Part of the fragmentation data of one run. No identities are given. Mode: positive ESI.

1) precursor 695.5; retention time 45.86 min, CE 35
Masse 597.5, Int. 999
Masse 598.6, Int. 286
Masse 595.5, Int. 128
Masse 596.7, Int. 102
Masse 677.4, Int. 43
Masse 317.3, Int. 36

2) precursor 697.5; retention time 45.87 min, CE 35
Masse 599.6, Int. 999
Masse 597.5, Int. 771
Masse 598.6, Int. 559
Masse 600.6, Int. 243
Masse 679.6, Int. 50
Masse 677.5, Int. 45

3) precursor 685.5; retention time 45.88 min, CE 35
Masse 573.4, Int. 999
Masse 571.6, Int. 115
Masse 317.3, Int. 109
Masse 574.5, Int. 55
Masse 313.3, Int. 39
Masse 489.5, Int. 33

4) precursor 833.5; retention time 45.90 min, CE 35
Masse 573.6, Int. 999
Masse 317.3, Int. 73
Masse 800.7, Int. 43
Masse 801.5, Int. 37

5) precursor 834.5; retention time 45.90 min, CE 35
Masse 573.5, Int. 999
Masse 574.6, Int. 228
Masse 317.3, Int. 93

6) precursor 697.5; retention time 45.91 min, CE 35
Masse 599.6, Int. 999
Masse 597.6, Int. 723
Masse 598.6, Int. 401
Masse 600.5, Int. 249
Masse 677.4, Int. 36

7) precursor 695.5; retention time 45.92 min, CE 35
Masse 597.5, Int. 999
Masse 598.5, Int. 285
Masse 595.5, Int. 63
Masse 677.4, Int. 41
Masse 317.3, Int. 30

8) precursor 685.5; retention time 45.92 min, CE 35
Masse 573.4, Int. 999
Masse 317.3, Int. 90
Masse 571.5, Int. 59
Masse 574.4, Int. 33

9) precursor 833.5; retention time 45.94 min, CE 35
Masse 573.5, Int. 999
Masse 317.4, Int. 91
Masse 553.9, Int. 56
Masse 800.5, Int. 52

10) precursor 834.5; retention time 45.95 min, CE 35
Masse 573.5, Int. 999
Masse 574.5, Int. 291
Masse 317.3, Int. 81

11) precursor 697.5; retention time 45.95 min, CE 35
Masse 599.6, Int. 999
Masse 597.6, Int. 734
Masse 598.6, Int. 378
Masse 600.6, Int. 218
Masse 679.6, Int. 33

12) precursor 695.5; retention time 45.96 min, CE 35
Masse 597.5, Int. 999
Masse 598.6, Int. 284
Masse 595.5, Int. 108

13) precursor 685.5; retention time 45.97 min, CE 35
Masse 573.4, Int. 999
Masse 317.3, Int. 144
Masse 571.5, Int. 73

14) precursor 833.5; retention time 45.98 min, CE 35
Masse 573.4, Int. 999
Masse 317.3, Int. 82
Masse 800.5, Int. 49
Masse 574.5, Int. 39
Masse 313.3, Int. 31

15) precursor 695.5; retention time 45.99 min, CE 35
Masse 597.5, Int. 999
Masse 598.6, Int. 299
Masse 596.7, Int. 142
Masse 595.5, Int. 102
Masse 677.4, Int. 54
Masse 317.4, Int. 32

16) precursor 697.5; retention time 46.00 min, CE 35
Masse 599.6, Int. 999
Masse 597.5, Int. 639
Masse 598.6, Int. 386
Masse 600.6, Int. 234

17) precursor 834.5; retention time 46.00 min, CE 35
Masse 573.5, Int. 999
Masse 574.5, Int. 268
Masse 317.3, Int. 61

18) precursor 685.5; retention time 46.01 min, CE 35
Masse 573.5, Int. 999
Masse 572.7, Int. 155
Masse 574.5, Int. 75
Masse 317.4, Int. 74
Masse 571.7, Int. 57
Masse 489.5, Int. 39

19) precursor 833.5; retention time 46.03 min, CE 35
Masse 573.5, Int. 999
Masse 317.2, Int. 68
Masse 553.6, Int. 38
Masse 313.4, Int. 32

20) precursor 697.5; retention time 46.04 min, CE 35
Masse 599.6, Int. 999
Masse 597.6, Int. 576
Masse 598.6, Int. 411
Masse 600.5, Int. 220
Masse 677.5, Int. 30

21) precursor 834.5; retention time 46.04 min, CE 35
Masse 573.5, Int. 999
Masse 574.6, Int. 290
Masse 317.3, Int. 57

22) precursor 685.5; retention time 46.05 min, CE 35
Masse 573.6, Int. 999
Masse 572.9, Int. 368
Masse 317.4, Int. 185
Masse 571.6, Int. 100
Masse 574.6, Int. 47
Masse 313.4, Int. 42

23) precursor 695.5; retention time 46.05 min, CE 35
Masse 597.5, Int. 999
Masse 598.6, Int. 265
Masse 595.5, Int. 114
Masse 596.5, Int. 102
Masse 677.5, Int. 48

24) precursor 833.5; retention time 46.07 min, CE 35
Masse 573.5, Int. 999
Masse 317.4, Int. 60

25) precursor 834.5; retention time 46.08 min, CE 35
Masse 573.4, Int. 999
Masse 574.6, Int. 264
Masse 317.3, Int. 109

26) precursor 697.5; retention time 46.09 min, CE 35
Masse 599.6, Int. 999
Masse 597.6, Int. 610
Masse 598.6, Int. 385
Masse 600.6, Int. 239
Masse 679.6, Int. 34

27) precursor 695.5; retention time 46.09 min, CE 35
Masse 597.5, Int. 999
Masse 598.7, Int. 253
Masse 595.5, Int. 126

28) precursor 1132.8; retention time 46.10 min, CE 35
Masse 1101.5, Int. 999
Masse 1043.6, Int. 33
Masse 1102.6, Int. 33
Masse 665.4, Int. 31

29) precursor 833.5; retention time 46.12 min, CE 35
Masse 573.5, Int. 999
Masse 317.3, Int. 114

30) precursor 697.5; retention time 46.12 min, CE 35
Masse 599.5, Int. 999
Masse 597.5, Int. 760
Masse 598.7, Int. 626
Masse 600.5, Int. 235
Masse 679.6, Int. 44
Masse 677.4, Int. 32

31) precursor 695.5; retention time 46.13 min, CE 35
Masse 597.6, Int. 999
Masse 598.5, Int. 258
Masse 596.8, Int. 160
Masse 595.6, Int. 114
Masse 317.3, Int. 34

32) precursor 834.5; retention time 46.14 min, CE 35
Masse 573.5, Int. 999
Masse 574.5, Int. 294
Masse 317.3, Int. 88
Masse 313.5, Int. 33

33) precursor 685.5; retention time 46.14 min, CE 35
Masse 573.5, Int. 999
Masse 572.8, Int. 184
Masse 317.3, Int. 136
Masse 571.4, Int. 95
Masse 574.4, Int. 71
Masse 313.4, Int. 39

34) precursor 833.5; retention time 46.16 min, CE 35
Masse 573.5, Int. 999
Masse 317.4, Int. 50
Masse 574.5, Int. 50

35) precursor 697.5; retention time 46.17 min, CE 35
Masse 599.5, Int. 999
Masse 597.5, Int. 680
Masse 598.6, Int. 386
Masse 600.6, Int. 299
Masse 679.7, Int. 30

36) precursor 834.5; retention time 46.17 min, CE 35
Masse 573.4, Int. 999
Masse 574.5, Int. 273
Masse 317.3, Int. 106

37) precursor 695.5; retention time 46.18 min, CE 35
Masse 597.5, Int. 999
Masse 598.6, Int. 241
Masse 596.7, Int. 155
Masse 595.5, Int. 135
Masse 317.4, Int. 35
Masse 579.5, Int. 32

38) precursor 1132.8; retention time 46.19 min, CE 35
Masse 1101.5, Int. 999
Masse 1102.4, Int. 36
Masse 1043.7, Int. 35
Masse 665.4, Int. 32

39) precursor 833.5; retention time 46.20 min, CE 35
Masse 573.5, Int. 999
Masse 317.3, Int. 94
Masse 554.0, Int. 47
Masse 313.6, Int. 33

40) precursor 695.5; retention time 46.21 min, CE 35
Masse 597.4, Int. 999
Masse 598.6, Int. 246
Masse 595.5, Int. 107

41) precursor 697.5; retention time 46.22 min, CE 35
Masse 599.6, Int. 999
Masse 597.6, Int. 634
Masse 598.6, Int. 387
Masse 600.6, Int. 248
Masse 679.6, Int. 37

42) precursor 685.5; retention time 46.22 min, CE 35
Masse 573.5, Int. 999
Masse 317.4, Int. 108
Masse 572.4, Int. 91
Masse 571.5, Int. 63

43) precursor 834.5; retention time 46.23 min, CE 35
Masse 573.4, Int. 999
Masse 574.5, Int. 252
Masse 317.4, Int. 84

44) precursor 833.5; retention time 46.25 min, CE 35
Masse 573.5, Int. 999
Masse 317.5, Int. 104
Masse 313.5, Int. 43

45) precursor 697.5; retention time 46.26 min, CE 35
Masse 599.6, Int. 999
Masse 597.6, Int. 679
Masse 598.8, Int. 448
Masse 600.6, Int. 222
Masse 679.7, Int. 35
Masse 677.3, Int. 35

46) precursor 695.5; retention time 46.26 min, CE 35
Masse 597.5, Int. 999
Masse 598.6, Int. 288
Masse 596.7, Int. 250
Masse 595.5, Int. 215
Masse 677.6, Int. 33

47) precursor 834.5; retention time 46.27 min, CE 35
Masse 573.5, Int. 999
Masse 574.5, Int. 283
Masse 317.4, Int. 78
Masse 313.3, Int. 32

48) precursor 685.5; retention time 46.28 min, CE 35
Masse 573.5, Int. 999
Masse 572.5, Int. 163
Masse 317.4, Int. 106
Masse 571.5, Int. 60

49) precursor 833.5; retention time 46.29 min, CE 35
Masse 573.6, Int. 999
Masse 317.4, Int. 62
Masse 554.0, Int. 50
Masse 809.8, Int. 42
Masse 810.7, Int. 39
Masse 313.4, Int. 35

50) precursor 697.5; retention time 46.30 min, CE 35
Masse 599.6, Int. 999
Masse 597.6, Int. 652
Masse 598.7, Int. 450
Masse 600.6, Int. 266

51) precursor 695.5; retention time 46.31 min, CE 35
Masse 597.6, Int. 999
Masse 598.7, Int. 309
Masse 596.7, Int. 286
Masse 595.5, Int. 247
Masse 317.4, Int. 35

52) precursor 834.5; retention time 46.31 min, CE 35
Masse 573.5, Int. 999
Masse 574.6, Int. 221
Masse 317.5, Int. 58

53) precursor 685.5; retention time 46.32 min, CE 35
Masse 573.4, Int. 999
Masse 317.4, Int. 114
Masse 571.7, Int. 84
Masse 574.5, Int. 53

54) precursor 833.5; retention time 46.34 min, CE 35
Masse 573.5, Int. 999
Masse 317.5, Int. 144
Masse 313.3, Int. 42
Masse 815.6, Int. 33

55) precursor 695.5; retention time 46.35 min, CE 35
Masse 597.5, Int. 999
Masse 596.7, Int. 376
Masse 595.6, Int. 371
Masse 598.6, Int. 271
Masse 317.4, Int. 51
Masse 677.4, Int. 46
Masse 675.4, Int. 32

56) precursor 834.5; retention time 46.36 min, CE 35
Masse 573.5, Int. 999
Masse 574.6, Int. 267
Masse 317.4, Int. 86
Masse 318.5, Int. 30

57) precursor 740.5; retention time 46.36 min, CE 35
Masse 599.6, Int. 999
Masse 600.6, Int. 357
Masse 598.9, Int. 151
Masse 597.5, Int. 135
Masse 627.5, Int. 82
Masse 628.5, Int. 43
Masse 306.4, Int. 40
Masse 304.6, Int. 32

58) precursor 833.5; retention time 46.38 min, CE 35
Masse 573.4, Int. 999
Masse 317.4, Int. 67
Masse 313.5, Int. 33

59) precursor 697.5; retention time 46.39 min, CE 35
Masse 599.6, Int. 999
Masse 597.6, Int. 599
Masse 598.6, Int. 358
Masse 600.6, Int. 188
Masse 677.4, Int. 35
Masse 679.5, Int. 33

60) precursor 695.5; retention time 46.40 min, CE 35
Masse 597.6, Int. 999
Masse 595.6, Int. 425
Masse 596.7, Int. 386
Masse 598.5, Int. 308
Masse 317.4, Int. 43
Masse 677.5, Int. 36

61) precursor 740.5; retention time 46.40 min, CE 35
Masse 599.5, Int. 999
Masse 600.5, Int. 329
Masse 627.5, Int. 92
Masse 597.6, Int. 86
Masse 306.3, Int. 51
Masse 598.7, Int. 51
Masse 628.5, Int. 42

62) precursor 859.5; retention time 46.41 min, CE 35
Masse 599.5, Int. 999
Masse 600.4, Int. 61
Masse 840.9, Int. 53

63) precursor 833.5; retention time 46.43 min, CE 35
Masse 573.5, Int. 999
Masse 317.4, Int. 106
Masse 313.5, Int. 44

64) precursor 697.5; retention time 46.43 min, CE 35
Masse 599.6, Int. 999
Masse 597.6, Int. 621
Masse 598.6, Int. 429
Masse 600.5, Int. 222
Masse 679.5, Int. 32

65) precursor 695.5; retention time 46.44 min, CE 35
Masse 597.6, Int. 999
Masse 595.5, Int. 479
Masse 596.7, Int. 396
Masse 598.7, Int. 255
Masse 317.4, Int. 47

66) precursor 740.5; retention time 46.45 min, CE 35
Masse 599.5, Int. 999
Masse 600.6, Int. 330
Masse 627.4, Int. 123
Masse 597.5, Int. 85
Masse 629.5, Int. 41
Masse 628.5, Int. 35

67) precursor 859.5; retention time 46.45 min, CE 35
Masse 599.4, Int. 999
Masse 600.6, Int. 90
Masse 841.3, Int. 32
Masse 317.5, Int. 30

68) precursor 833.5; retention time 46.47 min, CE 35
Masse 573.5, Int. 999
Masse 317.4, Int. 97
Masse 553.9, Int. 45

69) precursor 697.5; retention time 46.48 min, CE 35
Masse 599.5, Int. 999
Masse 597.6, Int. 682
Masse 598.7, Int. 506
Masse 600.5, Int. 230
Masse 677.4, Int. 37

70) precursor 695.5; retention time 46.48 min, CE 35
Masse 597.5, Int. 999
Masse 596.7, Int. 357
Masse 595.5, Int. 345
Masse 598.6, Int. 277
Masse 677.5, Int. 50
Masse 317.3, Int. 34

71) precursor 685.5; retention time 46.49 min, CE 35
Masse 573.5, Int. 999
Masse 572.7, Int. 196
Masse 317.3, Int. 113
Masse 571.5, Int. 84
Masse 574.6, Int. 31

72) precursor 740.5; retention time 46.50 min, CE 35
Masse 599.5, Int. 999
Masse 600.6, Int. 366
Masse 627.3, Int. 110
Masse 597.6, Int. 71
Masse 598.6, Int. 68
Masse 628.6, Int. 39

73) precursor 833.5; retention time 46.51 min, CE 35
Masse 573.4, Int. 999
Masse 317.2, Int. 63
Masse 313.4, Int. 44
Masse 554.1, Int. 38
Masse 810.3, Int. 34
Masse 809.2, Int. 32
Masse 793.8, Int. 31

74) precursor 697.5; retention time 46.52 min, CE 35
Masse 599.6, Int. 999
Masse 597.5, Int. 717
Masse 598.7, Int. 487
Masse 600.5, Int. 284
Masse 679.5, Int. 42
Masse 677.5, Int. 36
Masse 678.6, Int. 34

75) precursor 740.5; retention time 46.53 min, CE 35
Masse 599.5, Int. 999
Masse 600.6, Int. 273
Masse 627.6, Int. 60
Masse 597.6, Int. 51

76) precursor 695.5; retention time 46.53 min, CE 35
Masse 597.6, Int. 999
Masse 596.7, Int. 309
Masse 595.6, Int. 288
Masse 598.6, Int. 245
Masse 677.4, Int. 48
Masse 317.4, Int. 45

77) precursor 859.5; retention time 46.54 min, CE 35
Masse 599.5, Int. 999
Masse 600.7, Int. 104
Masse 317.3, Int. 31

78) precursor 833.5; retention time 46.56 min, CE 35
Masse 573.4, Int. 999
Masse 317.3, Int. 104
Masse 554.3, Int. 59
Masse 815.5, Int. 39

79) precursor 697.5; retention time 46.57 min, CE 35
Masse 599.5, Int. 999
Masse 597.6, Int. 699
Masse 598.6, Int. 340
Masse 600.6, Int. 211
Masse 677.6, Int. 44

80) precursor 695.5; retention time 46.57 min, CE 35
Masse 597.6, Int. 999
Masse 595.6, Int. 341
Masse 596.7, Int. 316
Masse 598.6, Int. 287
Masse 677.5, Int. 46
Masse 317.4, Int. 42

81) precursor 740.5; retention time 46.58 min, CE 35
Masse 599.5, Int. 999
Masse 600.5, Int. 304
Masse 597.5, Int. 69
Masse 598.6, Int. 62
Masse 627.5, Int. 52
Masse 628.5, Int. 34
Masse 304.4, Int. 31

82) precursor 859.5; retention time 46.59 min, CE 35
Masse 599.5, Int. 999
Masse 600.7, Int. 83

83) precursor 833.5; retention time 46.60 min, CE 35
Masse 573.6, Int. 999
Masse 317.2, Int. 103

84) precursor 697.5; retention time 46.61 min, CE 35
Masse 599.5, Int. 999
Masse 597.6, Int. 608
Masse 598.7, Int. 494
Masse 600.6, Int. 294
Masse 677.4, Int. 38
Masse 337.5, Int. 30

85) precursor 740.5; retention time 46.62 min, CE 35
Masse 599.5, Int. 999
Masse 600.5, Int. 311
Masse 597.4, Int. 52
Masse 627.5, Int. 51

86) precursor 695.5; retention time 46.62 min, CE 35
Masse 597.6, Int. 999
Masse 596.7, Int. 343
Masse 595.6, Int. 322
Masse 598.6, Int. 277
Masse 677.6, Int. 55
Masse 317.3, Int. 46

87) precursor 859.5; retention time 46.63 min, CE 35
Masse 599.5, Int. 999
Masse 600.6, Int. 54
Masse 317.3, Int. 33

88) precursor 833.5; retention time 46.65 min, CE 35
Masse 573.5, Int. 999
Masse 317.5, Int. 102

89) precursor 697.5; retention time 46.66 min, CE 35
Masse 599.6, Int. 999
Masse 597.6, Int. 737
Masse 598.6, Int. 472
Masse 600.6, Int. 286
Masse 679.6, Int. 47
Masse 677.5, Int. 34

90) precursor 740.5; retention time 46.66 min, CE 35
Masse 599.6, Int. 999
Masse 600.6, Int. 407
Masse 598.9, Int. 160
Masse 597.4, Int. 129
Masse 627.4, Int. 69
Masse 306.5, Int. 51
Masse 628.6, Int. 44
Masse 595.6, Int. 34
Masse 629.6, Int. 33

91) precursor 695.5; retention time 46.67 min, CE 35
Masse 597.5, Int. 999
Masse 595.6, Int. 373
Masse 596.7, Int. 360
Masse 598.5, Int. 359
Masse 317.4, Int. 46
Masse 337.4, Int. 38

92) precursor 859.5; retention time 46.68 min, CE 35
Masse 599.6, Int. 999
Masse 600.6, Int. 63
Masse 337.4, Int. 33

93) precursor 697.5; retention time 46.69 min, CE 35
Masse 599.5, Int. 999
Masse 597.5, Int. 685
Masse 598.7, Int. 463
Masse 600.6, Int. 247
Masse 679.6, Int. 32

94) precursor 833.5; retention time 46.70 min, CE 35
Masse 573.5, Int. 999
Masse 317.3, Int. 79
Masse 313.4, Int. 50
Masse 554.5, Int. 37

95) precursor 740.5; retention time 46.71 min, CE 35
Masse 599.5, Int. 999
Masse 600.5, Int. 307
Masse 627.4, Int. 59
Masse 597.6, Int. 54

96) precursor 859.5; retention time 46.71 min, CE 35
Masse 599.5, Int. 999
Masse 840.7, Int. 31

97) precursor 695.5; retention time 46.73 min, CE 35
Masse 597.6, Int. 999
Masse 595.5, Int. 347
Masse 598.6, Int. 304
Masse 596.7, Int. 254
Masse 317.4, Int. 61
Masse 677.6, Int. 36

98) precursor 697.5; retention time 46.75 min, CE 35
Masse 599.6, Int. 999
Masse 597.5, Int. 554
Masse 598.7, Int. 364
Masse 600.6, Int. 233
Masse 679.4, Int. 41
Masse 677.4, Int. 37

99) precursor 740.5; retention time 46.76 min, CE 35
Masse 599.5, Int. 999
Masse 600.5, Int. 362
Masse 597.6, Int. 45
Masse 627.4, Int. 39

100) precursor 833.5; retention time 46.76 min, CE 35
Masse 573.5, Int. 999
Masse 317.4, Int. 140
Masse 574.5, Int. 40
Masse 727.7, Int. 37
Masse 682.4, Int. 34
Masse 809.7, Int. 31

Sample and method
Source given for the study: Glycine max
MS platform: LTQ-FT (Thermo Fisher Scientific)
Sample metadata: organism: Glycine max; cultivar: Tanbakuro; tissue: green seed
Data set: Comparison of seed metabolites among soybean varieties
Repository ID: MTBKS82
